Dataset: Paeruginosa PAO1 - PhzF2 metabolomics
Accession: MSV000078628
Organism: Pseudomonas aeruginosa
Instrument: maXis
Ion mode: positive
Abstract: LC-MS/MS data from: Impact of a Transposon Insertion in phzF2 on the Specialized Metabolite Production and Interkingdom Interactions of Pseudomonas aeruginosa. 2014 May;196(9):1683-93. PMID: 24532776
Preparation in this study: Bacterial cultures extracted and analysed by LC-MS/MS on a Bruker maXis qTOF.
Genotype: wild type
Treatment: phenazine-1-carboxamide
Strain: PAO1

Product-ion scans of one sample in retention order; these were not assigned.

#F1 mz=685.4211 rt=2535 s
TALL [over 50%]: [617.5222 / 615.4907 / 216.9345 / 362.9268 / 226.9485 / 615.4165 / 158.9540 / 270.9800 / 308.9562 / 309.9775 / 328.3732]
MEDIUM [10 to 50%]: [265.9662 / 343.2176]

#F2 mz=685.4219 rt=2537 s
TALL [over 50%]: [226.9620 / 617.5074 / 682.5610 / 505.3398 / 388.2743 / 336.2625 / 158.9620 / 683.4443 / 317.1977 / 481.2542 / 615.4915 / 616.5072]

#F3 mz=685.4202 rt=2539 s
TALL [over 50%]: [618.5225 / 95.0842 / 682.5485 / 282.0038 / 285.0807 / 299.2696 / 481.2675 / 226.9480 / 623.0390 / 642.4650 / 354.3206 / 529.3707 / 195.1376 / 228.2010 / 255.1545 / 259.1529 / 415.2030]
MEDIUM [10 to 50%]: [615.5147]

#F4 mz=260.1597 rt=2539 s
TALL [over 50%]: [175.0626]
MEDIUM [10 to 50%]: [147.0681 / 188.0719]
SHORT [up to 10%]: [130.0641 / 258.1520 / 186.0551 / 176.0670 / 104.0520 / 146.0612 / 149.0828 / 228.1289 / 202.0842 / 133.0491 / 158.0621 / 162.0632 / 189.0791]

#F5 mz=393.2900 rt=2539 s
TALL [over 50%]: [158.9797 / 184.0756 / 312.9898 / 391.2514 / 393.2925]

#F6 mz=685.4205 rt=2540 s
TALL [over 50%]: [530.3586 / 226.9531 / 667.6232 / 242.9268 / 445.3019 / 133.0833 / 617.4197 / 617.5070]

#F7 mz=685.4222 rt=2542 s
TALL [over 50%]: [617.5052 / 615.4930 / 344.1511 / 618.5021 / 616.5107 / 185.1557 / 277.2297 / 162.9709 / 317.1732 / 342.2688 / 345.1441]
MEDIUM [10 to 50%]: [305.2435 / 512.3846 / 619.5093 / 226.9356 / 572.4779 / 682.5867 / 195.0241]

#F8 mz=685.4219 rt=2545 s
TALL [over 50%]: [158.9697 / 294.9370 / 601.4062 / 161.0773 / 229.0274 / 433.2872 / 226.9559 / 310.1710 / 317.1718 / 391.3075 / 616.4910 / 481.2496]
MEDIUM [10 to 50%]: [618.5181 / 682.5487]

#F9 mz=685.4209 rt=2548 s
TALL [over 50%]: [362.9257 / 226.9531 / 415.2961 / 164.9132 / 261.1188 / 615.5115 / 481.2543 / 619.5101 / 379.2445 / 311.1352 / 512.3687 / 522.3896 / 605.4366]
MEDIUM [10 to 50%]: [616.5016 / 617.5031 / 683.4380]

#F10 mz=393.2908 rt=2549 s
TALL [over 50%]: [149.0198 / 281.1732]
MEDIUM [10 to 50%]: [297.2301 / 142.9325 / 236.2397 / 287.8103 / 334.1544 / 378.1808 / 384.2098 / 155.8887 / 391.1858 / 184.0667]

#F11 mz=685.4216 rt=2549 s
TALL [over 50%]: [685.4319]
SHORT [up to 10%]: [195.0045 / 616.5104 / 617.5092 / 226.9581 / 615.4932 / 133.0882 / 158.9673 / 682.5169 / 283.2576 / 247.2449 / 129.9868 / 177.0932 / 187.9883 / 434.9495 / 549.4916 / 617.3779 / 294.9412]

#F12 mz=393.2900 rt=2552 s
TALL [over 50%]: [393.2954 / 325.2012]
MEDIUM [10 to 50%]: [391.1922 / 277.1824 / 175.1533 / 267.0801]

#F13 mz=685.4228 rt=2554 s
TALL [over 50%]: [158.9619 / 615.4892 / 617.5095 / 572.3858 / 221.1108 / 269.0302 / 618.5181 / 281.2459 / 329.1673 / 440.2226 / 482.2706]
MEDIUM [10 to 50%]: [226.9588 / 681.5561 / 465.1880 / 683.6108]

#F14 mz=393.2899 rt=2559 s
TALL [over 50%]: [391.1902 / 235.2170 / 251.0495 / 391.2613 / 182.0921 / 264.2677]

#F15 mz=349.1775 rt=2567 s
TALL [over 50%]: [349.1826]
SHORT [up to 10%]: [209.1169 / 311.1238 / 223.0989 / 293.1432]

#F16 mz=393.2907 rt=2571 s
TALL [over 50%]: [184.0726 / 281.1729]
MEDIUM [10 to 50%]: [149.0238 / 334.2667 / 391.1827]

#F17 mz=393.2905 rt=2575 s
TALL [over 50%]: [149.0240]
MEDIUM [10 to 50%]: [393.2937 / 184.0766 / 324.2604 / 281.1717 / 305.1409]

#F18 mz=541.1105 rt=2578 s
TALL [over 50%]: [135.0033 / 299.0589 / 301.0603 / 270.9782]
MEDIUM [10 to 50%]: [224.0601 / 417.0287 / 149.0441 / 129.9846 / 199.0234 / 228.0331 / 252.1937 / 505.1115 / 539.2622 / 225.0612 / 302.0522 / 339.1416 / 300.0696 / 200.9609]

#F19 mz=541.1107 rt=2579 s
TALL [over 50%]: [301.0693 / 270.9733 / 299.0584 / 347.9713 / 200.9610 / 271.9725]
MEDIUM [10 to 50%]: [409.2883 / 497.3514 / 111.1167 / 202.9894 / 300.0679 / 302.0655 / 408.9143 / 158.9653 / 226.9514]

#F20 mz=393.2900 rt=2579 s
TALL [over 50%]: [321.1149 / 184.0731 / 247.0788 / 149.0243 / 391.1879]

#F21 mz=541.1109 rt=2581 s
TALL [over 50%]: [135.0020 / 283.0594 / 281.0478 / 441.2953 / 270.9840 / 224.0833 / 226.9480 / 283.0093 / 503.3777 / 149.0461 / 200.9575 / 360.0319 / 401.2742 / 402.2705 / 419.0562]
MEDIUM [10 to 50%]: [347.9725 / 158.9693]

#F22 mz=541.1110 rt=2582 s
TALL [over 50%]: [301.0598 / 135.0026 / 539.4313]
MEDIUM [10 to 50%]: [302.0574 / 510.3430 / 435.2220 / 207.0347 / 285.0533 / 504.3103 / 158.9614 / 418.0253]

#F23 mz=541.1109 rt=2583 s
TALL [over 50%]: [299.0661 / 539.2515 / 135.0033 / 149.0475 / 301.0636 / 303.0596]
MEDIUM [10 to 50%]: [167.0571 / 300.0599 / 539.3069 / 322.1380 / 147.0622 / 283.0461 / 379.3330 / 129.9845 / 261.1634 / 342.0249 / 158.9694 / 226.9560]

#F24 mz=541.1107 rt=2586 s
TALL [over 50%]: [301.0634 / 135.0035 / 265.9637 / 361.0327 / 300.0583 / 418.0337 / 158.9595 / 475.2749 / 282.0536 / 326.9705]
MEDIUM [10 to 50%]: [149.0511 / 273.0239 / 536.6600 / 128.9617 / 239.0992 / 275.0944 / 281.0513 / 299.0079]

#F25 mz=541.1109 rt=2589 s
TALL [over 50%]: [135.0067 / 149.0445 / 147.0682 / 361.0364 / 225.0428 / 417.0364]
MEDIUM [10 to 50%]: [284.0461 / 226.9439 / 139.1517 / 169.0549 / 330.9664 / 151.0386 / 283.2604 / 153.1301 / 299.0655 / 176.9712 / 242.9329 / 265.9766]

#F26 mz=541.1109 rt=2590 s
TALL [over 50%]: [541.1188]
SHORT [up to 10%]: [135.0007 / 167.0562 / 539.2769 / 226.9510 / 299.0676 / 301.0609 / 302.0634 / 417.0370 / 431.6778 / 256.1837 / 309.1242 / 282.0563 / 300.0591 / 416.0408 / 471.3675 / 169.0571 / 239.0956]

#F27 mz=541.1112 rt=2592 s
TALL [over 50%]: [135.0027 / 301.0569 / 281.0526 / 299.0679]
MEDIUM [10 to 50%]: [328.9629 / 300.0647 / 270.9741 / 539.2287 / 169.0538 / 139.1399 / 226.9529 / 284.0453 / 503.8376 / 282.0494 / 148.0647 / 159.9664 / 283.0482 / 302.0703]

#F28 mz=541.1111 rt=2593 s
TALL [over 50%]: [541.1191]
SHORT [up to 10%]: [299.0573 / 301.0593 / 281.0490 / 167.0596 / 135.0051 / 149.0399 / 302.0667 / 298.9010 / 200.9715 / 344.9803 / 415.0361 / 364.0156 / 419.0307 / 198.9555 / 226.9455 / 221.0781 / 344.0011]

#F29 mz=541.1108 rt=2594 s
TALL [over 50%]: [541.1182]
SHORT [up to 10%]: [301.0580 / 299.0646 / 224.0639 / 328.9632 / 300.0621 / 499.3738 / 419.0348 / 132.9843 / 239.1015 / 270.9702 / 302.0607 / 345.9700 / 133.0118 / 135.0051 / 197.9774 / 346.9719 / 361.0265]

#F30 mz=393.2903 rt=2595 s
TALL [over 50%]: [393.2899 / 391.1832]
MEDIUM [10 to 50%]: [160.9936 / 193.0979 / 158.9690]

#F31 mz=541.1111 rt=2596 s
TALL [over 50%]: [301.0587 / 226.9540 / 270.9787]
MEDIUM [10 to 50%]: [158.9686 / 299.0583 / 302.0676 / 149.0454 / 134.9998 / 149.0657 / 282.0518 / 330.9739 / 335.2999 / 391.3276 / 493.2185 / 158.9245 / 357.0768 / 471.3214 / 167.0290]

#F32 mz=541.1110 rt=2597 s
TALL [over 50%]: [301.0590]
MEDIUM [10 to 50%]: [283.0564 / 284.0460 / 129.9919 / 169.0560 / 417.0324 / 299.0612 / 345.0256 / 147.0673 / 281.0565 / 224.0778 / 346.9765 / 416.0424 / 531.2851 / 539.3497 / 371.1070 / 197.9812 / 283.2575]

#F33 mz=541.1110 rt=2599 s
TALL [over 50%]: [301.0590 / 299.0600 / 135.0003 / 300.0635 / 283.0498]
MEDIUM [10 to 50%]: [149.0485 / 167.0548 / 361.0245 / 282.0515 / 147.0632 / 417.0386 / 355.0805 / 129.9866 / 150.0446 / 223.0648 / 225.0638 / 228.0284 / 536.1397]

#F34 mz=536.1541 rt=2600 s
TALL [over 50%]: [299.0616 / 149.0453]
MEDIUM [10 to 50%]: [300.0599 / 167.0544 / 415.0351 / 281.0522 / 301.0610 / 344.9766 / 240.0995 / 360.0277 / 416.0331 / 359.0267 / 239.0963 / 147.0653 / 326.9666 / 129.9891]
SHORT [up to 10%]: [282.0497 / 225.0449]

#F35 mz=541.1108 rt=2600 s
TALL [over 50%]: [301.0584 / 200.9550 / 282.0497 / 283.0504 / 418.0377 / 221.0845 / 344.9778 / 416.0451 / 135.0051 / 300.0585 / 348.9725 / 361.0334]
MEDIUM [10 to 50%]: [241.0859 / 167.0537 / 417.0326 / 477.2455]

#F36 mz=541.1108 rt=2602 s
TALL [over 50%]: [299.0613 / 301.0620]
MEDIUM [10 to 50%]: [147.0764 / 135.0034 / 149.0454 / 300.0579 / 417.0312 / 168.0603 / 302.0605 / 303.0573 / 418.0314 / 167.0535 / 239.0932 / 357.0667 / 283.0482 / 346.9695 / 349.9773 / 107.9682]

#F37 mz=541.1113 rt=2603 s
TALL [over 50%]: [301.0577 / 283.0514 / 299.0585]
MEDIUM [10 to 50%]: [417.0400 / 167.0579 / 147.0661 / 149.0470 / 418.0367 / 300.0640 / 135.0040 / 284.0480 / 348.9640]

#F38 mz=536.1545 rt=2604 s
TALL [over 50%]: [299.0619]
MEDIUM [10 to 50%]: [300.0621 / 149.0456 / 281.0529 / 147.0646 / 167.0567 / 301.0595 / 344.9761 / 415.0357 / 416.0370 / 417.0354 / 225.0438 / 150.0449 / 283.0481 / 239.0956 / 240.0948 / 359.0273]
SHORT [up to 10%]: [341.0182]

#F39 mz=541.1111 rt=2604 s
TALL [over 50%]: [301.0594 / 147.0635 / 299.0641 / 302.0565 / 300.0650 / 135.0050 / 151.0417]

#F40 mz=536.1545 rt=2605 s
TALL [over 50%]: [299.0620 / 149.0449]
MEDIUM [10 to 50%]: [281.0519 / 344.9777 / 300.0620 / 167.0556 / 239.0975 / 415.0380 / 147.0661 / 345.9791 / 301.0609 / 359.0309 / 416.0418 / 341.0168 / 326.9661 / 417.0274 / 223.0644 / 282.0543]

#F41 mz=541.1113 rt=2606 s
TALL [over 50%]: [301.0629 / 299.0638 / 167.0543 / 135.0033 / 147.0672 / 149.0607 / 417.0362 / 283.0517]
MEDIUM [10 to 50%]: [282.0525]

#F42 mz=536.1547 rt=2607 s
TALL [over 50%]: [299.0631]
MEDIUM [10 to 50%]: [149.0456 / 281.0524 / 415.0405 / 344.9770 / 167.0553 / 300.0641 / 239.0956 / 147.0654 / 359.0256 / 301.0598 / 416.0417 / 221.0855 / 226.9522]
SHORT [up to 10%]: [346.9753 / 150.0468 / 282.0521 / 283.0472]

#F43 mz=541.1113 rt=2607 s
TALL [over 50%]: [301.0621]
MEDIUM [10 to 50%]: [300.0640 / 284.0561]

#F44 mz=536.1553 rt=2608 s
TALL [over 50%]: [299.0622]
MEDIUM [10 to 50%]: [149.0456 / 300.0620 / 281.0517 / 344.9780 / 147.0652 / 239.0961 / 167.0568 / 301.0629 / 415.0390 / 359.0302 / 282.0539 / 223.0628 / 207.0316 / 416.0376]
SHORT [up to 10%]: [225.0467 / 240.0962 / 226.9488]

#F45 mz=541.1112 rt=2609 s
TALL [over 50%]: [299.0621 / 301.0556 / 282.0504 / 300.0587]

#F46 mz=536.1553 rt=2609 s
TALL [over 50%]: [299.0617]
MEDIUM [10 to 50%]: [281.0514 / 149.0443 / 300.0605 / 344.9783 / 167.0550 / 147.0660 / 301.0607 / 415.0397 / 282.0542 / 239.0950 / 223.0641 / 326.9662 / 345.9762 / 359.0293 / 226.0461]
SHORT [up to 10%]: [225.0422 / 341.0163]

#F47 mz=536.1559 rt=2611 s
TALL [over 50%]: [299.0629]
MEDIUM [10 to 50%]: [149.0453 / 281.0534 / 300.0638 / 147.0670 / 415.0384 / 239.0971 / 167.0558 / 221.0870 / 301.0615 / 359.0322 / 344.9776 / 416.0344]
SHORT [up to 10%]: [417.0358 / 150.0479 / 345.9833 / 225.0476 / 341.0232]

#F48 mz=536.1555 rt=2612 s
TALL [over 50%]: [299.0630 / 149.0461]
MEDIUM [10 to 50%]: [281.0540 / 300.0612 / 167.0565 / 415.0403 / 344.9775 / 301.0626 / 147.0676 / 282.0536 / 239.0951 / 359.0287 / 150.0471 / 341.0184 / 326.9638 / 416.0380]
SHORT [up to 10%]: [225.0438 / 417.0384]

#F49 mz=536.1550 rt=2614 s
TALL [over 50%]: [299.0616]
MEDIUM [10 to 50%]: [149.0449 / 344.9751 / 281.0515 / 167.0553 / 147.0670 / 300.0628 / 415.0371 / 301.0612 / 223.0624 / 282.0529 / 239.0934 / 416.0389]
SHORT [up to 10%]: [283.0511 / 359.0298 / 168.0554 / 225.0430 / 221.0871]

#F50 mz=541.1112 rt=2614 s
TALL [over 50%]: [301.0580 / 135.0014 / 283.0476 / 302.0580]
MEDIUM [10 to 50%]: [300.0581 / 417.0343 / 149.0468 / 239.0941]

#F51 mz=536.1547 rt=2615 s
TALL [over 50%]: [299.0622]
MEDIUM [10 to 50%]: [300.0631 / 149.0449 / 281.0523 / 167.0548 / 415.0355 / 344.9763 / 301.0591 / 147.0658]
SHORT [up to 10%]: [223.0652 / 239.0949 / 282.0519 / 417.0359 / 359.0268 / 226.9468 / 221.0811 / 341.0133 / 150.0452]

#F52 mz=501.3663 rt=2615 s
TALL [over 50%]: [158.9648]
MEDIUM [10 to 50%]: [226.9510 / 90.9753 / 437.2250 / 294.9393]
SHORT [up to 10%]: [149.0485 / 458.3275 / 444.3037 / 175.0069 / 219.0165 / 462.3975 / 92.9862 / 171.0097 / 261.1023 / 405.3872 / 499.3623 / 159.9667]

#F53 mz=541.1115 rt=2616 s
TALL [over 50%]: [299.0614 / 149.0456 / 283.0519 / 300.0626 / 301.0598 / 346.9728 / 302.0610]

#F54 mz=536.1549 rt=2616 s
TALL [over 50%]: [299.0625]
MEDIUM [10 to 50%]: [281.0511 / 149.0455 / 415.0369 / 300.0627 / 239.0975 / 167.0562 / 359.0290 / 301.0614 / 282.0528 / 344.9759 / 147.0669 / 341.0203 / 221.0828 / 416.0363]
SHORT [up to 10%]: [283.0523 / 326.9662 / 345.9732]

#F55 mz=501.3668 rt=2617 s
TALL [over 50%]: [158.9653 / 226.9536]
MEDIUM [10 to 50%]: [90.9779]
SHORT [up to 10%]: [160.9707 / 366.1365 / 437.2387 / 499.3567 / 290.8575 / 227.9546 / 276.7264 / 339.2806 / 177.0747 / 291.0780 / 163.0317 / 213.9500 / 294.9481 / 159.9688]

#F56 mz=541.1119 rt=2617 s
TALL [over 50%]: [301.0609]
MEDIUM [10 to 50%]: [283.0512 / 299.0646 / 149.0462 / 300.0604]

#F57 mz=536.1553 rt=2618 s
TALL [over 50%]: [299.0625]
MEDIUM [10 to 50%]: [300.0634 / 281.0517 / 415.0374 / 149.0451 / 167.0562 / 344.9756 / 221.0855 / 223.0648 / 147.0669 / 239.0956 / 301.0603]
SHORT [up to 10%]: [150.0462 / 359.0272 / 282.0517 / 225.0446 / 345.9823 / 416.0373]

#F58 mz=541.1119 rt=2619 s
TALL [over 50%]: [301.0592 / 302.0600 / 223.0778 / 299.0611 / 149.0447 / 283.0470 / 303.0520]
MEDIUM [10 to 50%]: [300.0605 / 420.0302 / 417.0390]

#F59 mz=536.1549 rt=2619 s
TALL [over 50%]: [299.0621]
MEDIUM [10 to 50%]: [149.0453 / 167.0556 / 281.0536 / 300.0645 / 415.0386 / 359.0303 / 301.0605 / 344.9768 / 147.0654 / 239.0955 / 223.0641]
SHORT [up to 10%]: [282.0533 / 346.9723 / 221.0840 / 416.0418 / 361.0244 / 168.0545]

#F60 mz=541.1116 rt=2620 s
TALL [over 50%]: [283.0499 / 302.0611 / 299.0609 / 301.0586 / 300.0623]

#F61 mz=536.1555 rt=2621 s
TALL [over 50%]: [299.0627]
MEDIUM [10 to 50%]: [149.0460 / 281.0517 / 300.0618 / 167.0558 / 344.9782 / 415.0389 / 359.0300 / 147.0668 / 416.0397 / 301.0617 / 345.9790]
SHORT [up to 10%]: [150.0456 / 326.9661 / 239.0943 / 282.0508 / 223.0666 / 417.0383]

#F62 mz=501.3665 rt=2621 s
TALL [over 50%]: [158.9648 / 226.9510]
MEDIUM [10 to 50%]: [294.9383 / 499.3711]
SHORT [up to 10%]: [437.2319 / 260.1656 / 221.1171 / 435.2189 / 90.9765 / 228.9647 / 329.1860 / 154.0027 / 184.9716 / 349.1725 / 444.2376 / 121.0157 / 249.1713 / 457.3329]

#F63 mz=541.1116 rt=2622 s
TALL [over 50%]: [300.0667 / 301.0601 / 418.0381 / 283.0488 / 299.0630 / 158.9643 / 281.0535]

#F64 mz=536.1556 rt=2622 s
TALL [over 50%]: [299.0625 / 149.0455]
MEDIUM [10 to 50%]: [281.0531 / 300.0646 / 415.0405 / 167.0565 / 147.0661 / 344.9787 / 239.0953 / 301.0602 / 416.0352 / 360.0294 / 221.0822]
SHORT [up to 10%]: [359.0294 / 282.0509 / 417.0347 / 223.0624 / 283.0454]

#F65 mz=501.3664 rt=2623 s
TALL [over 50%]: [158.9649 / 226.9520]
MEDIUM [10 to 50%]: [294.9388]
SHORT [up to 10%]: [90.9777 / 227.9594 / 498.4790 / 232.0530 / 293.0420 / 215.1294 / 437.2545 / 159.9641 / 232.9959 / 437.2240 / 499.3730]

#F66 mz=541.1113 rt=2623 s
TALL [over 50%]: [301.0622 / 299.0642]
MEDIUM [10 to 50%]: [300.0655 / 417.0399]

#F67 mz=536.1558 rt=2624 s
TALL [over 50%]: [299.0622]
MEDIUM [10 to 50%]: [149.0452 / 300.0608 / 281.0527 / 167.0551 / 415.0367 / 239.0939 / 223.0668 / 301.0597 / 416.0385 / 147.0660 / 344.9774]
SHORT [up to 10%]: [283.0471 / 150.0486 / 359.0269 / 221.0838 / 417.0373 / 326.9666]

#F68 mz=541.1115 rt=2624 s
TALL [over 50%]: [301.0597 / 299.0602 / 300.0622]
MEDIUM [10 to 50%]: [302.0603]

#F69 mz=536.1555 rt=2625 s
TALL [over 50%]: [299.0614]
MEDIUM [10 to 50%]: [281.0500 / 300.0619 / 149.0447 / 359.0292 / 167.0555 / 415.0343 / 147.0651 / 344.9764 / 239.0962 / 223.0634 / 301.0629 / 282.0536]
SHORT [up to 10%]: [221.0843 / 225.0447 / 416.0357 / 345.9726 / 283.0444]

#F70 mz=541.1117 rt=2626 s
TALL [over 50%]: [301.0572 / 299.0614 / 283.0450 / 346.9693 / 135.0020 / 302.0614 / 417.0384 / 147.0652 / 281.0473 / 418.0359 / 300.0615 / 149.0426]

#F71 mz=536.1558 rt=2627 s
TALL [over 50%]: [299.0617]
MEDIUM [10 to 50%]: [281.0498 / 415.0369 / 167.0550 / 300.0625 / 149.0447 / 147.0644 / 359.0283 / 416.0409 / 344.9763 / 223.0610 / 239.0942 / 326.9666 / 282.0516 / 301.0595 / 168.0621 / 225.0469 / 221.0839]

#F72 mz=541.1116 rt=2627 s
TALL [over 50%]: [301.0597 / 300.0588]
MEDIUM [10 to 50%]: [299.0604 / 135.0034 / 418.0303]

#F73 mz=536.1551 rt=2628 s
TALL [over 50%]: [299.0616]
MEDIUM [10 to 50%]: [300.0628 / 149.0447 / 281.0521 / 415.0369 / 359.0284 / 167.0547 / 147.0661 / 344.9789 / 301.0605 / 416.0393 / 239.0936 / 223.0654 / 225.0445]
SHORT [up to 10%]: [417.0370 / 283.0565 / 282.0535 / 150.0474]

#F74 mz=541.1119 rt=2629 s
TALL [over 50%]: [301.0557 / 299.0646 / 149.0443]
MEDIUM [10 to 50%]: [135.0054 / 282.0500]
